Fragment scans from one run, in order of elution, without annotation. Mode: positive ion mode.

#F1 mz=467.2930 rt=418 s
mz,intensity
145.1080,46
149.1003,49
159.1207,54
175.1539,40
239.1405,45
292.3023,107
427.2824,78
465.2983,180
467.2935,999

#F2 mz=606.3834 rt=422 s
mz,intensity
109.1053,45
131.0738,128
199.0264,157
217.0362,49
570.3678,199
570.8696,214
571.3704,92
603.3925,92
604.3958,56
606.3797,999

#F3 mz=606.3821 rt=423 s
mz,intensity
131.0748,209
175.1360,47
199.0242,61
217.0351,60
570.3676,263
570.8700,160
571.3698,82
603.3851,82
604.3828,50
606.3774,999

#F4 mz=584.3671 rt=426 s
mz,intensity
131.0745,94
141.0199,15
201.1017,13
230.1193,35
259.1405,27
548.3573,283
548.8569,169
549.3603,41
581.4448,16
584.3667,999

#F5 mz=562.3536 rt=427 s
mz,intensity
103.0791,27
131.0743,130
201.1018,27
230.1210,25
259.1451,33
367.3395,49
526.3444,338
526.8448,178
527.3444,106
562.3526,999

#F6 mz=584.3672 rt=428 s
mz,intensity
103.0798,18
117.0939,16
131.0746,100
141.0223,17
230.1223,22
519.3348,27
548.3533,304
548.8596,180
549.3574,70
584.3664,999

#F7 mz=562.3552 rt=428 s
mz,intensity
131.0744,122
259.1398,24
335.1915,30
353.2517,24
367.3359,22
526.3422,306
526.8445,175
527.3458,82
527.8491,23
562.3527,999

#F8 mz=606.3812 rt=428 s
mz,intensity
103.0793,23
131.0734,83
199.0262,42
539.2740,21
570.3713,240
570.8704,187
571.3759,67
603.3864,42
604.3895,22
606.3797,999

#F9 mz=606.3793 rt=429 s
mz,intensity
131.0746,65
199.0227,32
201.0994,21
217.0352,21
539.2643,18
570.3697,218
570.8710,165
571.3705,63
603.3942,26
606.3798,999

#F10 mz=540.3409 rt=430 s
mz,intensity
103.0790,18
131.0741,114
175.1363,18
181.0854,18
230.1194,29
259.1409,15
504.3305,297
504.8312,148
505.3319,52
540.3402,999

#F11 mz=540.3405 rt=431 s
mz,intensity
103.0807,16
117.0937,19
131.0739,45
201.0977,27
259.1421,15
504.3301,194
504.8307,116
505.3304,43
511.3405,15
540.3398,999

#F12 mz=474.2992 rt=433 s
mz,intensity
135.1218,51
139.0267,70
152.0351,43
165.0949,213
201.0111,62
205.1237,56
438.2903,386
438.7910,213
439.2927,85
474.3017,999

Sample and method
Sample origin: Mus musculus
Mass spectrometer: impact
Sample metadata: extract: 50% methanol; method: LC-MS C18 positive ESI, maXis Impact; infection phase: post; material: feces; latitude and longitude as deposited: 32.84 N, 117.26 W; treatment: Trypanosoma cruzi infection (CL+Luc); health: Chagas disease (infected); time: day 14 post-infection
